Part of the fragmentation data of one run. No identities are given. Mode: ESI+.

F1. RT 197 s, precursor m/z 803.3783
668.2898/999; 415.2535/863; 803.3732/798; 686.2977/631; 669.2887/358; 559.3032/293; 555.2015/291; 442.2279/278; 472.2751/270; 687.3019/231

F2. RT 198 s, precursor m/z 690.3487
435.1884/999; 251.1052/282; 185.1273/217; 268.1294/217; 506.2250/213; 436.1918/172; 185.0918/169; 690.3471/118; 338.1346/114; 286.1389/102

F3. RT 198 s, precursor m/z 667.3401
230.1119/999; 325.1493/367; 297.1533/247; 231.1153/111; 129.1020/80; 343.1947/67; 213.0863/65; 438.2309/55; 136.0746/51; 166.0868/49

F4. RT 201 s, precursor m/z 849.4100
849.4087/999; 502.2464/178; 348.1653/139; 807.9962/51; 349.1704/50; 503.2556/50; 661.2988/49; 639.3070/42; 229.1533/39; 560.2437/31

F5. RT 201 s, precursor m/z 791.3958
435.1883/999; 436.1937/301; 791.3972/290; 286.1740/277; 506.2291/238; 357.2123/188; 251.1051/119; 286.1382/89; 173.0923/77; 268.1280/69

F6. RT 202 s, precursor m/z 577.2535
185.1647/999; 277.1184/581; 166.0849/567; 213.1602/491; 120.0791/336; 276.1307/324; 432.1351/310; 294.1411/303; 187.0727/303; 229.1187/259

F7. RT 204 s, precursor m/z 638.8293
382.2086/999; 414.2308/854; 215.1377/824; 636.2853/720; 400.2137/612; 526.2981/612; 638.8280/607; 637.2953/581; 264.0970/537; 413.2195/501

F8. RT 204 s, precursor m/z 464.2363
215.1380/999; 357.1758/866; 166.0854/797; 120.0793/755; 244.0890/647; 201.1239/566; 110.0713/520; 86.0967/474; 136.0740/453; 356.1471/452

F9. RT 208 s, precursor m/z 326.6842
120.0813/999; 288.1992/379; 136.0740/270; 201.1222/265; 129.1026/246; 267.1697/221; 263.1539/211; 310.1140/203; 322.1844/191; 253.1716/183

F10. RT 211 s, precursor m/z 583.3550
583.3535/999; 229.1528/315; 157.1340/270; 175.1146/226; 243.1717/212; 243.1338/205; 120.0802/179; 185.0890/175; 197.1259/172; 136.0767/165

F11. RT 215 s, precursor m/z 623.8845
623.8812/999; 156.0768/322; 622.3257/227; 621.3243/209; 346.1418/204; 263.1365/192; 622.0297/168; 215.1384/128; 445.2036/121; 504.2492/120

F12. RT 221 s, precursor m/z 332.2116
235.1180/999; 110.0716/535; 306.1551/398; 209.1019/325; 166.0606/265; 129.1014/185; 330.1936/185; 207.1231/165; 181.1064/160; 120.0808/113

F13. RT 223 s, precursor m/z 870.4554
628.3273/999; 870.4550/845; 398.1672/339; 629.3314/309; 739.3575/276; 497.2341/216; 640.2938/209; 622.2800/124; 721.3481/122; 740.3636/104

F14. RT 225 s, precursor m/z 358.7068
237.1319/999; 173.1291/942; 120.0805/746; 284.1202/680; 254.1604/497; 129.1012/423; 259.1517/352; 185.1026/322; 201.1227/316; 86.0953/283

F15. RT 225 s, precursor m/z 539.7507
188.0689/999; 215.1375/753; 298.1378/556; 243.1318/506; 205.0984/480; 295.1646/427; 136.0761/412; 120.0785/363; 229.1544/336; 159.0921/277

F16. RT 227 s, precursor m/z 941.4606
741.3437/999; 941.4581/579; 742.3486/467; 503.2490/270; 374.2051/176; 211.1439/165; 703.3658/135; 531.2057/124; 411.2586/120; 293.1125/114

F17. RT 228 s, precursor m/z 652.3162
629.3330/999; 646.6442/851; 652.3108/765; 629.8340/757; 386.1645/513; 303.1300/474; 646.3139/454; 202.0825/363; 646.9767/357; 630.3424/346

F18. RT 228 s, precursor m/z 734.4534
550.3336/999; 734.4549/655; 490.2764/542; 306.1563/446; 235.1147/396; 419.2384/372; 603.3624/324; 342.2013/317; 551.2885/279; 551.3318/273

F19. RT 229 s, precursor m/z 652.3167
629.3333/999; 646.3239/899; 229.1527/775; 649.3917/750; 229.1176/731; 649.3023/729; 201.1243/650; 630.3401/544; 301.1625/507; 303.1278/495

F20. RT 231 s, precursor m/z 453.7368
230.0764/999; 120.0791/559; 229.1538/519; 451.2269/504; 338.1518/426; 417.2433/422; 281.1113/399; 201.1203/373; 173.1275/357; 86.0972/316

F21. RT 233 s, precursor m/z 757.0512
757.0498/999; 185.1637/994; 187.1053/842; 213.1604/760; 755.4204/340; 288.1516/281; 665.8683/230; 754.4086/191; 754.8832/191; 279.1291/189

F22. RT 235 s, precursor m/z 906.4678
906.4688/999; 903.5062/71; 229.1530/65; 902.5247/49; 904.4376/35; 678.3984/34; 276.1402/32; 643.2597/31; 303.1241/29; 904.4977/29

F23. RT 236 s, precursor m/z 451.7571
173.1273/999; 254.1584/277; 351.7003/196; 202.0812/164; 417.2452/154; 201.1208/147; 401.2290/141; 120.0798/126; 237.1333/126; 174.1310/100

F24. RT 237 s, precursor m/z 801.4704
801.4677/999; 500.3066/533; 670.3749/466; 229.1526/427; 369.2096/408; 571.3096/329; 652.3712/321; 385.2035/275; 588.3472/231; 587.3323/229

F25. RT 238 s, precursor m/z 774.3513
388.0930/999; 501.1814/766; 215.1343/728; 326.1688/471; 227.1053/422; 158.0446/338; 572.2155/313; 473.1803/309; 425.2421/288; 502.1847/285

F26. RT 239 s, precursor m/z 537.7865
201.1230/999; 229.1178/250; 528.7784/166; 202.1259/103; 529.2800/93; 460.2770/73; 229.1550/72; 274.1041/61; 331.2346/54; 147.1127/53

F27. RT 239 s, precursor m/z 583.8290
229.1529/999; 526.2946/357; 189.1211/279; 215.1385/270; 200.1034/268; 413.2119/261; 317.1814/250; 325.1862/236; 524.2829/202; 242.1487/198

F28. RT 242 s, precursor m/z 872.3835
872.3846/999; 843.1187/33; 843.6249/29; 843.8985/23; 279.1304/22; 473.2305/16; 870.3657/15; 867.6351/13; 869.4016/13; 280.1343/12

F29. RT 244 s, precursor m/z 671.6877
263.1378/999; 120.0797/235; 130.0656/213; 669.2999/202; 136.0743/192; 159.0917/179; 457.2648/177; 264.1420/173; 669.7050/151; 669.4984/140

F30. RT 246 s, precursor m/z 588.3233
344.1802/999; 231.0968/883; 233.1634/688; 120.0801/501; 215.1377/486; 261.1567/334; 457.2656/318; 201.1246/291; 356.2153/282; 166.0860/282

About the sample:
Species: Homo sapiens
MS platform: maXis
Preparation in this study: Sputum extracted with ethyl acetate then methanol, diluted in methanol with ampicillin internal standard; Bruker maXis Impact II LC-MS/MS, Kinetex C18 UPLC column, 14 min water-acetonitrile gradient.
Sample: extract: ethyl acetate and methanol; method: Bruker maXis Impact II, C18 reversed-phase LC-MS/MS; material: sputum; clinical group: cystic fibrosis
Dataset: Longitudinal CF Sputum Samples
